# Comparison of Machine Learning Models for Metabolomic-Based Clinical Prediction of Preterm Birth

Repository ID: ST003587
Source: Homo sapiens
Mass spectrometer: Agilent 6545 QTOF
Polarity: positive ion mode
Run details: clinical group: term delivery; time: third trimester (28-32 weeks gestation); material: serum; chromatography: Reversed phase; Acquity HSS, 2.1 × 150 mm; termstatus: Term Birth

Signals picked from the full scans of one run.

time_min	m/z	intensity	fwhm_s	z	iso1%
5.67	162.091	1.0e3	4	-	-
5.67	305.098	9.5e2	10	-	-
5.67	250.141	8.6e2	5	-	-
5.68	234.111	1.5e3	4	-	-
5.68	235.130	1.1e3	4	-	-
5.68	253.104	5.6e3	4	1	10
5.68	177.088	1.5e3	5	-	-
5.68	126.548	8.6e2	7	-	-
5.69	655.385	1.5e3	7	1	32
5.69	339.187	1.4e3	7	2	41
5.69	494.300	3.8e3	8	1	16
5.69	128.107	2.9e3	3	-	-
5.69	488.341	1.6e3	8	1	26
5.70	198.148	2.9e3	4	1	16
5.71	475.205	1.4e3	3	1	24
5.71	233.200	1.3e3	4	-	-
5.72	224.185	1.1e3	3	-	-
5.73	207.159	4.1e3	3	1	13
5.73	199.094	9.0e2	11	-	-
5.74	232.094	2.1e3	3	-	-
5.74	192.066	1.5e3	4	-	-
5.74	176.070	9.0e2	4	-	-
5.75	139.111	1.2e3	4	-	-
5.75	365.119	1.0e3	5	-	-
5.76	224.126	1.4e3	4	-	-
5.76	241.140	1.1e3	9	-	-
5.77	463.250	3.7e3	8	-	-
5.77	299.145	2.1e3	6	1	20
5.77	310.200	1.7e3	5	1	24
5.77	245.174	1.4e3	3	-	-
5.77	361.201	1.4e3	6	-	-
5.77	174.091	9.1e2	6	-	-
5.78	369.150	4.1e3	4	1	17
5.78	355.125	4.0e3	3	1	18
5.78	397.145	3.7e3	5	1	18
5.78	301.118	1.7e3	3	-	-
5.78	155.046	1.2e3	3	-	-
5.78	195.099	6.9e3	4	1	11
5.78	98.984	5.3e3	4	-	-
5.78	210.112	3.8e3	3	1	13
5.79	251.088	1.5e3	8	-	-
5.79	311.109	1.1e3	4	-	-
5.79	491.281	8.7e2	8	-	-
5.79	246.094	1.2e3	3	-	-
5.79	257.099	1.2e3	18	-	-
5.79	309.226	1.2e3	7	-	-
5.80	301.161	2.0e3	11	-	-
5.80	227.125	1.3e3	5	-	-
5.80	343.135	5.2e3	3	1	13
5.80	300.216	1.9e3	3	1	21
5.81	238.141	4.8e3	3	1	14
5.81	309.130	2.2e3	4	1	15
5.81	327.176	1.4e3	4	-	-
5.83	200.128	4.6e3	3	1	11
5.83	383.213	1.0e3	7	2	44
5.83	206.114	8.8e2	4	-	-
5.83	287.145	3.1e3	10	1	12
5.83	269.099	3.1e3	5	1	13
5.83	532.367	1.3e3	8	-	-
5.84	290.043	1.1e3	6	-	-
5.84	240.092	9.8e2	11	-	-
5.84	205.082	4.2e3	3	-	-
5.84	188.000	3.0e3	4	-	-
5.84	507.276	3.0e3	9	-	-
5.84	71.086	2.9e3	5	-	-
5.84	191.128	2.1e3	4	-	-
5.84	112.990	1.3e3	4	-	-
5.85	482.189	3.1e3	3	1	20
5.85	434.158	2.3e3	3	1	30
5.85	247.085	2.2e3	3	-	-
5.85	405.205	1.8e3	3	-	-
5.85	218.087	1.3e3	3	-	-
5.85	202.112	1.3e3	4	2	41
5.85	212.097	1.2e3	4	-	-
5.85	229.075	1.1e3	3	-	-
5.85	86.517	1.1e3	5	-	-
5.85	172.028	4.2e3	5	1	7
5.85	292.069	3.9e3	5	1	11
5.85	235.092	2.9e3	6	-	-
5.85	161.063	2.0e3	5	-	-
5.85	155.038	1.5e3	4	-	-
5.85	281.097	1.5e3	3	-	-
5.85	343.066	1.2e3	3	-	-
5.85	156.068	9.5e2	5	-	-
5.85	425.211	8.9e2	3	-	-
5.85	297.170	8.7e2	4	-	-
5.86	99.080	5.6e3	5	-	-
5.86	295.114	4.3e3	3	1	13
5.86	267.120	2.9e3	6	-	-
5.86	307.154	1.0e3	3	-	-
5.86	313.125	9.8e2	4	-	-
5.86	576.393	1.0e3	8	1	32
5.87	203.065	2.4e3	3	1	16
5.87	136.056	1.4e3	5	-	-
5.88	194.088	1.0e3	3	-	-
5.88	174.185	9.1e2	4	-	-
5.88	241.104	2.1e3	4	-	-
5.89	239.124	4.5e3	6	-	-
5.89	283.151	2.9e3	4	1	16
5.89	329.192	2.6e3	6	-	-
5.89	265.104	1.5e3	4	-	-
5.90	259.151	2.3e3	3	1	18
5.91	405.229	8.9e2	5	2	41
5.92	156.138	6.9e3	4	1	10
5.93	229.141	5.1e3	4	1	12
5.93	301.117	1.1e3	4	-	-
5.94	355.125	2.8e3	3	1	18
5.95	625.375	6.3e3	7	1	24
5.95	179.104	6.2e3	3	1	10
5.95	551.302	2.5e3	8	1	28
5.95	211.096	1.9e3	4	-	-
5.96	149.060	4.9e3	3	1	11
5.96	105.033	1.4e3	4	-	-
5.96	251.161	1.0e3	4	-	-
5.96	152.016	2.3e3	4	-	-
5.97	327.176	2.1e3	4	1	16
5.97	177.090	9.7e2	4	-	-
5.98	289.140	9.6e2	5	-	-
5.99	157.122	1.6e3	4	-	-
5.99	219.097	1.6e3	6	-	-
5.99	195.099	4.6e3	4	-	-
5.99	139.111	3.0e3	3	1	14
5.99	144.138	1.8e3	3	-	-
5.99	326.192	1.8e3	3	-	-
6.00	243.156	3.4e3	6	1	13
6.00	262.141	1.2e3	5	-	-
6.00	217.080	1.2e3	7	-	-
6.00	271.150	5.0e3	7	1	13
6.00	346.195	2.5e3	8	2	31
6.00	595.328	1.8e3	8	-	-
6.00	209.078	1.0e3	4	-	-
6.00	125.541	9.6e2	4	-	-
6.01	669.401	3.1e3	7	1	28
6.01	288.216	8.6e2	3	-	-
6.02	318.130	9.0e2	3	-	-
6.03	283.114	2.8e3	3	-	-
6.03	295.150	2.1e3	7	1	22
6.04	312.216	2.6e3	4	1	20
6.04	149.023	1.2e3	4	-	-
6.04	257.135	8.9e2	9	-	-
6.05	295.189	2.5e3	3	-	-
6.05	458.331	1.5e3	9	-	-
6.06	181.122	3.8e3	4	1	10
6.06	341.156	2.1e3	7	-	-
6.06	261.108	1.2e3	14	-	-
6.07	389.213	1.0e3	14	-	-
6.07	352.172	9.7e2	3	-	-
6.08	111.080	2.7e3	3	-	-
6.08	713.427	1.3e3	8	1	38
6.08	639.354	1.3e3	7	1	31
6.08	235.130	3.2e3	9	-	-
6.08	223.094	1.9e3	5	-	-
6.08	167.106	1.1e3	4	-	-
6.08	296.184	8.6e2	10	-	-
6.09	291.117	6.6e3	4	1	9
6.09	163.567	5.5e3	4	2	19
6.09	247.154	5.5e3	5	1	14
6.09	327.140	3.0e3	4	1	18
6.09	313.161	2.8e3	4	1	16
6.09	368.208	2.5e3	8	2	42
6.09	382.211	1.4e3	4	1	31
6.09	215.058	1.2e3	3	-	-
6.10	537.262	1.3e3	3	-	-
6.10	266.129	9.8e2	3	-	-
6.10	143.054	3.9e3	4	-	-
6.10	317.192	3.3e3	3	1	15
6.11	315.155	3.7e3	5	1	17
6.11	289.140	9.0e2	4	-	-
6.12	172.133	1.8e3	3	-	-
6.12	239.088	6.2e3	3	1	11
6.12	271.149	4.2e3	3	-	-
6.13	502.357	1.6e3	9	-	-
6.13	255.120	4.0e3	4	1	13
6.13	390.221	2.3e3	8	2	38
6.13	287.146	1.8e3	5	-	-
6.13	192.099	1.6e3	3	-	-
6.14	231.060	9.4e2	4	-	-
6.15	433.239	1.8e3	12	-	-
6.15	164.107	1.5e3	3	-	-
6.16	185.116	2.3e3	3	-	-
6.16	141.554	2.2e3	4	-	-
6.16	287.181	2.0e3	7	-	-
6.16	263.124	1.5e3	7	-	-
6.17	295.114	2.8e3	8	1	16
6.17	315.176	2.8e3	4	1	16
6.17	339.176	1.2e3	6	-	-
6.17	285.096	4.2e3	4	1	12
6.17	412.234	1.8e3	8	-	-
6.18	546.382	1.5e3	7	1	27
6.18	171.101	1.3e3	5	-	-
6.19	147.080	1.1e3	5	-	-
6.19	375.198	1.0e3	7	-	-
6.20	211.094	4.3e3	3	1	10
6.20	227.059	1.4e3	4	-	-
6.20	208.094	1.4e3	4	-	-
6.20	134.546	1.7e3	4	-	-
6.20	347.158	9.2e2	4	-	-
6.21	233.076	2.3e3	4	-	-
6.21	265.140	1.9e3	13	1	17
6.21	125.096	1.0e3	5	-	-
